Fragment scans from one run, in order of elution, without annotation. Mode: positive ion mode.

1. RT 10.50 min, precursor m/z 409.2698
95.092 107
97.967 100
112.999 999
125.991 105
133.064 119
168.023 134
169.024 473
175.110 99
189.865 124
211.046 100
229.920 116
236.779 107
239.937 105
285.039 127
318.979 97
319.146 129
322.214 97
329.175 148
331.959 120
337.189 155
341.183 218
378.116 106

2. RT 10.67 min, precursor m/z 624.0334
475.991 30
477.988 54
540.005 123
558.015 44
622.029 999

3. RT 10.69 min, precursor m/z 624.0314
393.970 31
475.992 43
477.988 66
540.006 137
558.015 43
622.029 999

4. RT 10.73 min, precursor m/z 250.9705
57.943 80
97.973 87
113.962 249
114.965 78
115.959 999
116.957 76
120.082 93
121.019 78
131.970 132
133.970 307
136.092 98
137.009 146
141.005 103
147.031 76
149.014 78
149.898 81
162.986 88
165.963 80
175.155 80
194.958 86
211.093 85
232.982 96

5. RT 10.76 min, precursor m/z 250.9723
113.962 191
114.988 91
115.959 999
116.958 145
121.994 108
123.083 89
133.969 451
134.995 127
149.911 91
151.994 89
153.003 123
154.013 108
161.995 94
166.981 94
167.082 94
167.919 183
176.943 147
189.050 98
201.080 89
209.957 121
225.884 97
241.964 89

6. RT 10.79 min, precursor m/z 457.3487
115.957 157
133.929 129
139.112 110
159.121 105
166.979 124
184.859 115
185.067 105
204.835 105
228.806 113
237.006 111
246.138 111
252.828 113
292.892 137
303.075 142
313.196 171
335.188 113
339.229 119
349.232 126
374.235 105
381.452 107
435.086 108
457.343 999

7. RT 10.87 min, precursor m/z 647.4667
115.960 61
118.100 80
243.199 50
260.073 49
311.161 53
325.904 53
328.929 59
336.200 55
337.086 51
339.203 70
378.155 55
413.100 79
413.364 51
415.695 55
450.701 54
519.343 50
529.357 54
547.018 56
566.505 57
569.100 56
592.152 63
647.470 999

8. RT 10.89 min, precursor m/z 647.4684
103.075 68
117.097 83
133.983 72
155.045 67
169.821 71
184.075 68
256.900 67
324.101 67
327.161 111
329.177 150
347.182 92
354.192 72
365.006 77
422.949 76
463.959 68
481.736 70
543.050 68
576.231 80
605.010 79
622.017 70
644.933 70
647.471 999

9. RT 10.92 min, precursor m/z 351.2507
141.000 417
146.985 380
151.021 276
163.005 253
180.990 264
185.021 251
209.024 295
225.062 283
237.059 257
252.082 272
255.075 336
257.089 244
303.107 334
305.122 625
307.130 638
308.135 395
309.150 999
310.146 327
323.134 351
325.146 684
327.161 838
328.156 374

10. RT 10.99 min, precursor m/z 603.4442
134.089 65
175.128 59
185.075 58
224.048 57
257.056 55
296.684 60
302.298 55
309.153 120
310.160 57
324.843 59
351.250 87
366.979 54
395.149 59
408.236 58
426.718 63
430.236 61
446.256 55
449.124 69
495.101 75
539.315 68
561.101 61
603.445 999

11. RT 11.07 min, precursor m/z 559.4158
173.905 30
187.141 33
211.150 37
221.896 29
243.091 33
247.053 31
253.888 33
261.045 31
287.228 30
289.825 31
321.206 31
336.970 31
337.183 55
341.392 35
347.876 32
420.255 31
423.211 29
434.361 29
477.093 37
481.911 33
521.314 42
559.417 999

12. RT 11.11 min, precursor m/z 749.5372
100.090 58
123.945 44
127.037 43
163.151 43
165.101 43
179.166 53
180.026 41
229.104 55
259.242 70
260.242 46
383.160 57
384.159 97
401.158 46
438.273 53
525.219 53
536.428 50
540.004 57
549.028 46
577.841 45
675.117 46
705.978 65
749.537 999

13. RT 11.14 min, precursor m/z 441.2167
163.024 58
169.979 45
173.131 47
245.062 125
246.059 62
279.085 46
281.095 50
283.114 46
309.131 137
310.133 47
311.142 100
313.148 44
315.105 45
329.155 61
400.189 230
401.195 45
402.206 50
418.204 999
419.204 249
420.216 105
436.210 130
437.218 46

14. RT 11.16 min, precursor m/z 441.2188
163.014 55
171.114 68
227.048 62
244.057 54
245.062 117
273.061 61
278.082 57
281.091 97
295.106 72
307.110 94
309.133 91
311.143 158
312.155 67
342.123 57
357.150 75
400.191 249
401.201 58
416.200 76
418.202 999
419.204 177
420.202 88
437.228 92

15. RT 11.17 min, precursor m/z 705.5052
133.086 30
177.159 39
178.159 29
184.068 43
217.096 27
220.106 30
281.991 32
335.158 49
339.283 30
343.188 35
386.293 26
400.963 31
443.024 26
447.306 28
511.275 31
524.315 29
539.151 27
567.048 26
637.507 27
658.154 30
680.336 27
705.503 999

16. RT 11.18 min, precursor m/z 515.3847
86.954 25
129.065 24
137.132 25
191.033 23
211.145 41
213.018 24
218.866 28
225.040 22
273.787 22
315.157 33
330.774 23
361.131 24
368.042 25
374.304 25
410.387 26
435.745 23
453.117 23
482.905 26
510.965 28
513.408 27
513.520 23
515.384 999

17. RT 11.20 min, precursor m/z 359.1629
134.986 517
138.982 334
140.997 301
146.987 999
149.003 430
150.983 296
152.996 334
161.002 278
162.991 380
164.999 541
166.976 278
167.010 333
168.993 316
175.016 336
183.007 474
185.010 289
187.019 276
189.036 289
209.022 332
227.049 320
357.147 333
359.161 785

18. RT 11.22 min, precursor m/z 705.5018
135.112 35
138.963 31
177.162 34
227.051 43
259.186 32
304.247 32
331.123 37
333.155 77
335.164 527
335.222 31
336.166 123
337.162 49
337.208 34
343.187 58
353.163 44
354.162 46
358.142 51
359.168 71
361.198 48
373.746 31
403.215 39
705.500 999

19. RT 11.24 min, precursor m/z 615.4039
277.090 38
333.158 130
334.160 120
335.167 999
336.169 242
337.171 38
351.163 35
353.176 76

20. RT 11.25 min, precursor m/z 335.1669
138.984 256
146.987 340
149.007 290
151.018 241
153.023 313
157.010 222
165.038 198
174.995 283
175.020 236
180.995 209
189.009 229
197.026 208
224.042 221
227.054 232
229.070 221
237.058 250
255.066 354
281.095 200
329.117 242
331.132 529
333.151 936
335.167 999

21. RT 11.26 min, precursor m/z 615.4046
238.060 35
295.101 39
332.142 36
333.156 91
334.159 130
335.166 999
336.167 265
337.170 41
351.161 55
353.178 87

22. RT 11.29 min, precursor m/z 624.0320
393.971 41
477.988 64
540.004 138
558.017 43
622.029 999

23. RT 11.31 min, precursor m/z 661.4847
166.068 17
256.066 15
333.255 16
335.160 57
336.211 16
344.838 15
359.181 15
359.305 15
370.070 15
379.029 16
379.440 18
419.994 16
420.659 15
430.079 19
524.238 15
529.709 15
574.638 16
577.231 17
598.007 16
601.676 15
645.302 17
661.485 999

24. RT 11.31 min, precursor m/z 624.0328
393.970 35
455.987 31
475.993 36
477.989 54
540.005 128
558.016 42
622.029 999

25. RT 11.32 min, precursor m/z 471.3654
110.976 37
128.050 37
133.972 63
145.096 40
149.986 44
215.856 40
251.049 213
265.068 45
266.122 42
280.125 41
307.107 268
311.073 44
329.156 38
363.174 138
363.359 41
367.250 37
380.323 38
440.263 37
446.248 41
462.123 38
468.909 42
471.364 999

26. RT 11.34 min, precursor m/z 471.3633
95.083 64
113.005 60
115.964 57
134.954 56
169.028 59
185.134 60
204.972 61
224.992 80
236.051 78
247.068 61
251.045 276
251.092 76
307.109 244
313.814 59
318.965 59
336.177 118
345.119 65
346.923 63
363.173 265
407.080 63
467.838 60
471.363 999

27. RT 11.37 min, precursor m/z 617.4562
268.923 58
287.937 59
289.942 146
290.013 73
290.932 77
291.939 60
309.940 61
331.955 86
333.948 69
335.172 56
351.959 68
393.972 202
395.959 60
413.975 117
415.962 148
455.999 131
457.988 84
475.994 131
477.988 239
540.002 403
558.013 173
617.456 999

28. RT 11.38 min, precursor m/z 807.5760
169.076 63
173.117 55
191.127 60
199.140 68
224.283 60
315.168 74
332.805 56
335.162 58
336.166 80
363.193 56
370.671 68
461.116 55
501.382 76
514.950 61
561.737 56
627.387 57
662.600 57
692.708 57
743.348 62
745.290 64
792.969 57
807.581 999

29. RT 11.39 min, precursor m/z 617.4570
168.001 26
268.993 41
269.929 30
271.070 30
289.937 26
291.942 49
329.957 35
331.955 77
333.953 27
349.949 35
353.958 27
359.174 31
393.973 80
395.970 29
413.972 67
415.966 38
455.985 85
475.991 41
477.985 93
540.007 161
558.013 47
617.458 999

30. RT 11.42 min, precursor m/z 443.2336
156.996 42
189.044 41
208.080 43
267.090 54
268.091 62
285.119 64
295.117 83
299.136 53
305.123 58
307.126 83
309.132 91
311.143 119
313.156 49
329.181 66
355.136 41
402.206 208
403.206 96
418.223 70
420.219 999
421.223 264
422.222 58
438.234 88

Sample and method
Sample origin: Homo sapiens
Instrument: maXis
Sample: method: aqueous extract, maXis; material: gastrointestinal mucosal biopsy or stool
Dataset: Human dataset
Repository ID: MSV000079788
